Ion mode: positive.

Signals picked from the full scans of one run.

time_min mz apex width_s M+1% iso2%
1.83 322.085 1.3e2 4 33 -
1.83 330.060 8.7e1 3 - -
1.83 332.137 1.4e2 5 - -
1.85 113.034 9.9e1 3 - -
1.88 484.121 7.1e1 5 - -
1.89 182.079 4.8e2 2 10 -
1.89 165.053 3.2e2 4 10 -
1.89 613.159 2.2e2 3 25 16
1.89 136.077 1.8e2 4 12 -
1.89 147.046 8.3e1 2 - -
1.89 123.045 6.9e1 3 - -
1.89 355.078 6.8e1 3 - -
1.89 307.079 2.7e2 4 31 -
1.89 101.023 1.5e2 3 - -
1.89 308.082 8.2e1 3 - -
1.89 269.162 5.4e1 3 - -
1.96 348.071 2.3e2 3 14 -
1.97 132.100 3.5e2 3 - -
1.99 269.108 3.5e2 3 - -
1.99 136.061 3.3e2 3 - -
2.05 132.100 4.2e2 4 14 -
2.05 152.058 8.2e1 3 - -
2.05 284.101 6.2e1 5 - -
2.10 141.960 5.3e1 61 13 -
2.13 334.164 1.2e2 3 - -
2.17 229.156 8.0e1 3 - -
2.52 130.968 5.9e1 37 - -
2.55 120.077 5.7e2 2 - -
2.55 167.089 1.2e2 3 - -
2.56 121.085 8.7e1 3 - -
2.71 220.118 2.3e2 4 11 -
2.73 219.134 1.5e2 2 - -
2.79 259.044 6.8e1 3 - -
2.85 233.151 6.6e1 3 - -
2.85 219.053 6.1e1 4 - -
2.93 474.174 3.4e2 3 28 -
2.99 130.969 5.6e1 18 - -
3.14 448.194 3.3e2 3 24 -
3.15 130.969 5.5e1 7 - -
3.20 188.069 4.6e2 2 - -
3.20 205.097 1.6e2 3 11 -
3.26 561.242 1.4e2 3 - -
3.27 130.967 5.8e1 8 - -
3.35 231.172 1.5e2 3 - -
3.40 130.967 5.5e1 3 - -
3.44 130.968 5.5e1 19 - -
3.60 581.149 1.5e3 3 31 8
3.71 130.966 5.8e1 5 - -
3.79 595.168 1.1e2 3 - -
3.86 581.149 1.6e3 3 31 9
3.87 245.187 1.3e2 2 - -
3.89 565.152 2.6e3 4 35 -
3.89 587.140 1.0e2 4 22 -
3.89 547.145 7.5e1 3 - -
3.90 233.085 6.8e1 3 - -
3.91 723.094 1.1e2 4 40 -
3.92 611.156 5.3e3 3 35 10
3.92 664.078 1.6e2 4 69 -
3.92 610.156 1.4e2 3 - -
3.92 643.152 1.0e2 4 - -
3.93 449.112 1.4e2 3 36 -
3.93 633.146 1.4e2 3 37 -
4.00 595.165 1.3e2 4 - -
4.06 245.185 1.1e2 2 - -
4.07 565.153 1.7e3 3 31 10
4.08 727.211 5.6e1 2 - -
4.08 340.074 4.3e2 3 - -
4.08 437.991 9.3e1 3 - -
4.09 730.051 9.8e1 4 70 -
4.09 434.017 6.3e1 3 - -
4.12 449.104 1.4e3 3 26 -
4.12 448.099 6.3e1 4 - -
4.12 471.090 5.3e1 4 - -
4.16 565.151 3.2e3 4 34 9
4.16 587.135 1.4e2 3 32 -
4.26 236.182 3.3e2 3 - -
4.29 596.172 4.0e3 3 32 8
4.29 433.112 3.8e2 3 24 -
4.29 617.150 2.7e2 4 - -
4.29 648.076 2.4e2 4 - -
4.29 649.083 2.0e2 3 36 27
4.29 1242.240 2.0e2 3 88 -
4.29 1211.313 1.2e2 2 53 -
4.29 1245.254 5.2e1 3 57 -
4.30 648.081 2.2e2 4 - -
4.32 128.952 5.4e1 47 - -
4.34 480.223 3.1e2 3 - -
4.35 158.963 1.1e2 151 - -
4.39 565.158 1.6e2 3 - -
4.40 757.200 1.2e3 3 43 11
4.41 787.209 2.1e3 3 38 14
4.42 626.183 2.8e3 3 31 7
4.42 647.160 2.6e2 3 31 -
4.42 678.088 2.0e2 3 70 24
4.42 482.239 1.8e2 3 - -
4.42 463.124 1.5e2 4 24 -
4.42 1302.252 1.0e2 3 85 50
4.46 480.223 2.9e2 3 26 -
4.51 482.241 9.5e1 3 - -
4.52 683.147 6.7e2 3 29 -
4.52 653.135 1.2e2 3 - -
4.57 433.115 2.9e2 4 - -
4.65 503.193 2.7e2 3 33 -
4.65 538.230 5.6e1 3 - -
4.66 520.195 8.7e1 3 - -
4.67 757.204 5.9e1 3 - -
4.67 358.147 5.5e1 3 - -
4.68 147.043 1.7e2 4 - -
4.72 463.122 3.6e2 3 26 6
4.74 339.075 5.5e1 3 - -
4.85 147.045 7.5e1 3 - -
4.85 801.226 4.8e3 4 40 13
4.85 823.205 1.1e2 3 - -
4.85 854.140 6.7e1 3 - -
4.86 741.204 2.2e3 3 37 11
4.86 177.055 6.8e1 4 - -
4.87 331.081 3.5e2 3 - -
4.87 493.135 3.1e2 4 27 -
4.88 771.210 8.2e3 3 37 11
4.88 825.136 1.2e2 2 - -
4.88 824.129 1.1e2 2 - -
4.88 773.958 5.4e1 4 - -
4.88 1595.355 5.3e1 4 54 -
4.89 793.196 1.6e2 4 - -
4.91 655.191 1.9e2 3 34 -
4.98 182.191 7.1e1 3 - -
5.03 569.313 5.5e1 4 - -
5.04 639.194 3.5e2 3 32 -
5.07 130.968 6.5e1 102 - -
5.10 577.155 1.7e2 4 - -
5.12 317.031 5.4e1 4 - -
5.12 741.207 2.0e2 4 40 14
5.16 771.215 2.2e2 4 39 12
5.16 801.224 7.8e1 3 44 -
5.23 353.088 1.3e2 7 - -
5.26 859.196 2.5e2 3 42 13
5.29 829.191 7.8e1 3 - -
5.29 986.265 7.0e1 2 - -
5.30 493.129 2.2e3 3 32 8
5.32 463.124 8.8e1 2 - -
5.32 214.181 6.1e1 3 - -
5.50 831.236 1.5e2 3 38 -
5.51 493.132 1.2e2 3 30 -
5.52 745.203 6.5e1 4 - -
5.53 719.222 5.7e1 4 - -
5.54 689.210 1.9e2 3 49 -
5.67 801.223 1.6e2 3 43 24
5.72 689.209 2.8e2 3 37 -
5.72 579.135 1.5e2 3 - -
5.78 411.041 2.8e2 3 23 11
5.81 579.141 1.1e2 4 16 -
5.89 775.216 6.2e1 2 - -
5.93 130.968 7.3e1 79 - -
5.97 128.953 6.2e1 158 8 -
6.06 775.205 8.8e1 3 34 -
6.39 186.957 5.4e1 5 - -
6.55 113.965 6.9e1 151 - -
7.07 130.968 7.1e1 139 - -
7.08 331.081 4.3e2 5 22 -
7.10 528.158 6.1e1 7 27 -
7.13 527.158 1.8e2 6 - -
7.14 364.136 1.8e2 3 29 -
7.15 383.155 1.1e2 6 - -
7.15 679.438 8.2e1 4 41 28
7.16 195.139 1.5e2 6 - -
7.16 352.223 1.5e2 6 - -
7.16 713.377 1.2e2 5 - -
7.16 679.446 8.0e1 5 42 -
7.16 385.154 7.3e1 6 - -
7.17 351.213 6.4e2 5 26 -
7.17 275.200 5.7e2 6 26 -
7.17 710.373 3.6e2 4 73 25
7.17 293.211 3.6e2 5 24 4
7.18 364.133 1.7e2 4 29 -
7.18 149.134 7.1e1 6 12 -
7.19 266.063 7.1e1 6 - -
7.30 527.160 1.1e2 8 34 -
7.41 158.963 1.4e2 345 - -
7.47 113.965 6.7e1 156 - -
7.57 277.217 2.2e2 7 - -
7.57 717.413 1.0e2 7 47 -
7.57 307.089 9.5e1 7 - -
7.57 683.471 6.3e1 6 - -
7.58 295.227 3.1e2 6 21 -
7.58 715.410 2.1e2 8 - -
7.58 266.065 8.2e1 8 - -
7.58 149.135 7.8e1 4 - -
7.59 195.139 1.9e2 8 - -
7.61 385.171 8.9e1 8 - -
7.62 353.229 5.2e2 7 22 -
7.62 714.403 2.8e2 6 - -
7.62 149.133 7.1e1 4 17 -
7.62 716.408 6.6e1 3 - -
7.63 366.152 8.2e1 7 - -
7.63 387.173 7.6e1 8 - -
7.65 598.320 6.0e1 5 - -
7.68 161.133 1.3e2 8 - -
7.69 179.144 1.8e2 7 16 -
7.70 197.155 5.3e1 7 - -
7.71 279.094 6.8e1 7 - -
